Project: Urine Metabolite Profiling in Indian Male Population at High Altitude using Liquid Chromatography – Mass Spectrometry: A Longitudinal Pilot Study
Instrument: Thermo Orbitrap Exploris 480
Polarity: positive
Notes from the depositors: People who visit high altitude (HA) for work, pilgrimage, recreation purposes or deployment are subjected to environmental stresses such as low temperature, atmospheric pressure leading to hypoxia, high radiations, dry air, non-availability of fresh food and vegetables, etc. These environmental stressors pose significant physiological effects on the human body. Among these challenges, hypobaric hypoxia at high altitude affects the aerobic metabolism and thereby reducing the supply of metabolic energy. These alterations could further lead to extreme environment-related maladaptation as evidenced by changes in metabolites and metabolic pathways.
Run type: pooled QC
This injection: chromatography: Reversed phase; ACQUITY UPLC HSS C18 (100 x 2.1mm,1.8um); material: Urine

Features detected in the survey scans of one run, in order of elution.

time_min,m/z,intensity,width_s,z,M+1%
6.34,441.177,3.4e6,7,-,-
6.34,440.213,3.3e6,7,-,-
6.34,416.156,3.0e6,5,-,-
6.34,318.191,2.9e6,7,-,-
6.34,405.187,2.7e6,3,-,-
6.34,372.112,2.6e6,4,-,-
6.35,167.107,2.0e7,6,1,10
6.35,361.150,1.5e7,5,1,19
6.35,638.026,1.3e7,4,3,79
6.35,260.186,8.6e6,5,-,-
6.35,956.535,8.1e6,3,2,78
6.35,544.185,6.1e6,4,-,-
6.35,383.132,5.5e6,7,-,-
6.35,242.139,5.3e6,5,-,-
6.35,298.165,5.2e6,5,-,-
6.35,175.148,4.4e6,5,-,-
6.35,285.134,4.4e6,10,-,-
6.35,503.223,4.2e6,4,-,-
6.35,316.130,4.0e6,4,-,-
6.35,107.086,3.2e6,6,-,-
6.35,483.184,2.7e6,4,-,-
6.35,284.150,2.6e6,7,-,-
6.37,194.081,1.6e7,5,-,-
6.37,119.049,1.5e7,5,-,-
6.37,420.187,1.5e7,5,1,17
6.37,622.365,8.9e6,4,-,-
6.37,387.202,7.9e6,4,-,-
6.37,183.186,6.8e6,5,-,-
6.37,456.188,6.5e6,4,-,-
6.37,258.170,3.7e6,4,-,-
6.37,259.166,3.6e6,4,-,-
6.37,372.202,2.7e6,5,-,-
6.37,395.255,2.6e6,4,-,-
6.37,388.179,2.5e6,17,-,-
6.39,550.232,1.5e7,4,1,28
6.39,388.234,1.5e7,5,1,24
6.39,384.148,7.6e6,6,-,-
6.39,252.143,5.6e6,7,-,-
6.39,421.182,5.4e6,5,-,-
6.39,431.098,4.7e6,4,-,-
6.39,325.129,4.6e6,5,-,-
6.39,245.117,3.3e6,4,-,-
6.39,503.279,2.5e6,5,-,-
6.40,218.121,2.2e7,4,-,-
6.40,230.073,1.9e7,4,-,-
6.40,374.254,1.3e7,5,-,-
6.40,652.412,1.3e7,4,1,36
6.40,360.213,1.0e7,4,-,-
6.40,559.275,8.5e6,4,-,-
6.40,201.095,8.1e6,4,-,-
6.40,484.239,4.5e6,6,-,-
6.40,400.143,3.6e6,4,-,-
6.40,237.185,3.6e6,12,-,-
6.40,141.091,3.2e6,5,-,-
6.40,449.203,3.2e6,7,-,-
6.40,554.224,3.0e6,5,-,-
6.42,471.234,1.6e7,10,1,27
6.42,398.127,1.1e7,4,1,35
6.42,467.130,9.6e6,4,-,-
6.42,418.280,5.1e6,4,-,-
6.42,151.112,4.5e6,19,-,-
6.42,263.052,4.3e6,4,-,-
6.42,431.192,4.1e6,14,-,-
6.42,333.137,4.0e6,4,-,-
6.42,279.123,2.8e6,5,-,-
6.42,348.238,2.6e6,4,-,-
6.44,363.165,2.2e7,4,1,18
6.44,169.122,2.2e7,6,1,12
6.44,381.176,2.0e7,4,-,-
6.44,297.091,1.4e7,4,-,-
6.44,187.133,1.3e7,5,-,-
6.44,345.155,1.2e7,5,1,18
6.44,398.203,1.0e7,4,-,-
6.44,205.144,8.3e6,4,-,-
6.44,386.164,7.4e6,5,-,-
6.44,403.158,6.8e6,4,-,-
6.44,666.391,6.4e6,4,-,-
6.44,363.203,6.0e6,7,-,-
6.44,478.193,5.6e6,9,-,-
6.44,141.128,5.4e6,4,-,-
6.44,346.132,4.6e6,11,-,-
6.44,292.158,4.2e6,4,-,-
6.44,312.217,4.0e6,3,-,-
6.44,496.182,4.0e6,4,-,-
6.44,346.177,3.2e6,5,-,-
6.45,435.162,1.7e7,4,1,21
6.45,181.086,1.5e7,5,-,-
6.45,201.112,1.5e7,5,-,-
6.45,253.144,1.5e7,14,1,17
6.45,199.097,1.0e7,5,-,-
6.45,163.076,9.4e6,5,-,-
6.45,252.123,9.3e6,7,1,16
6.45,464.213,8.4e6,8,1,22
6.45,696.438,8.0e6,4,-,-
6.45,123.081,7.7e6,7,-,-
6.45,462.198,7.3e6,5,-,-
6.45,362.181,7.2e6,6,-,-
6.45,390.249,7.1e6,4,-,-
6.45,183.102,6.9e6,7,-,-
6.45,225.112,6.9e6,10,-,-
6.45,421.125,5.5e6,6,-,-
6.45,429.176,5.4e6,6,-,-
6.45,217.122,5.4e6,14,-,-
6.45,170.060,5.2e6,6,-,-
6.45,291.132,5.2e6,6,-,-
6.45,437.177,4.8e6,6,-,-
6.45,251.139,4.7e6,5,-,-
6.45,357.118,4.2e6,5,-,-
6.45,397.111,3.9e6,4,-,-
6.45,252.160,2.7e6,5,-,-
6.45,427.159,2.5e6,13,-,-
6.45,377.145,2.3e6,4,-,-
6.47,314.197,1.3e7,5,1,18
6.47,446.149,8.0e6,4,-,-
6.47,311.197,7.1e6,5,-,-
6.47,235.133,6.9e6,30,-,-
6.47,264.127,6.9e6,5,-,-
6.47,387.166,6.4e6,8,-,-
6.47,289.165,5.2e6,8,-,-
6.47,329.160,5.1e6,6,-,-
6.47,238.108,4.9e6,4,-,-
6.47,405.176,4.9e6,10,-,-
6.47,205.090,3.6e6,4,-,-
6.47,446.203,3.5e6,8,-,-
6.49,458.203,1.9e7,5,1,29
6.49,306.137,9.6e6,5,-,-
6.49,399.167,8.5e6,8,-,-
6.49,551.185,7.7e6,5,-,-
6.49,360.166,5.8e6,4,-,-
6.49,191.070,5.4e6,4,-,-
6.49,244.155,4.2e6,4,-,-
6.50,230.073,2.1e7,4,-,-
6.50,271.202,2.1e7,5,-,-
6.50,298.165,7.5e6,6,-,-
6.50,348.148,7.3e6,6,-,-
6.50,232.070,6.7e6,6,-,-
6.50,280.118,5.9e6,4,-,-
6.50,344.171,5.5e6,5,-,-
6.50,206.081,5.1e6,6,-,-
6.50,387.202,5.1e6,6,-,-
6.50,501.208,4.6e6,7,-,-
6.50,360.238,4.4e6,6,-,-
6.50,447.223,2.7e6,12,-,-
6.50,449.239,2.7e6,7,-,-
6.52,476.268,1.6e7,4,-,-
6.52,441.176,1.3e7,5,-,-
6.52,247.133,1.1e7,5,-,-
6.52,458.258,1.0e7,4,-,-
6.52,237.149,9.5e6,19,-,-
6.52,267.159,8.0e6,7,-,-
6.52,416.265,7.6e6,5,-,-
6.52,256.191,7.3e6,4,-,-
6.52,336.163,7.3e6,4,-,-
6.52,288.163,7.1e6,4,-,-
6.52,356.207,5.9e6,10,-,-
6.52,385.149,5.1e6,10,-,-
6.52,239.128,4.9e6,6,-,-
6.52,328.176,4.3e6,17,-,-
6.52,213.113,4.2e6,7,-,-
6.52,245.139,4.1e6,6,-,-
6.52,203.128,4.0e6,6,-,-
6.52,510.236,3.7e6,9,-,-
6.52,400.161,3.7e6,6,-,-
6.52,339.181,3.3e6,8,-,-
6.52,155.143,2.6e6,7,-,-
6.52,432.348,2.4e6,8,-,-
6.54,231.138,2.3e7,5,-,-
6.54,388.124,2.0e7,4,1,19
6.54,422.203,1.5e7,13,1,17
6.54,160.076,8.8e6,6,-,-
6.54,195.065,7.6e6,4,-,-
6.54,279.159,7.4e6,12,-,-
6.54,165.091,7.2e6,9,-,-
6.54,213.128,5.3e6,5,-,-
6.54,149.023,5.3e6,5,-,-
6.54,352.212,4.8e6,14,-,-
6.54,420.223,4.6e6,5,-,-
6.54,472.218,4.4e6,5,-,-
6.54,185.133,3.5e6,7,-,-
6.54,157.101,3.0e6,9,-,-
6.54,455.191,2.9e6,5,-,-
6.55,526.232,2.1e7,4,-,-
6.55,648.196,9.8e6,5,1,35
6.55,521.198,9.4e6,4,-,-
6.55,384.148,8.6e6,4,-,-
6.55,237.112,7.9e6,5,-,-
6.55,369.239,7.7e6,4,-,-
6.55,247.108,5.7e6,5,-,-
6.55,568.239,5.5e6,5,-,-
6.55,307.152,4.8e6,4,-,-
6.55,388.161,4.2e6,7,-,-
6.55,338.179,3.8e6,4,-,-
6.55,357.191,3.8e6,11,-,-
6.55,454.227,3.6e6,4,-,-
6.55,588.175,3.1e6,5,-,-
6.55,188.071,3.1e6,4,-,-
6.55,388.270,3.0e6,4,-,-
6.57,380.192,2.2e7,6,1,17
6.57,193.122,9.6e6,20,-,-
6.57,287.149,8.8e6,7,-,-
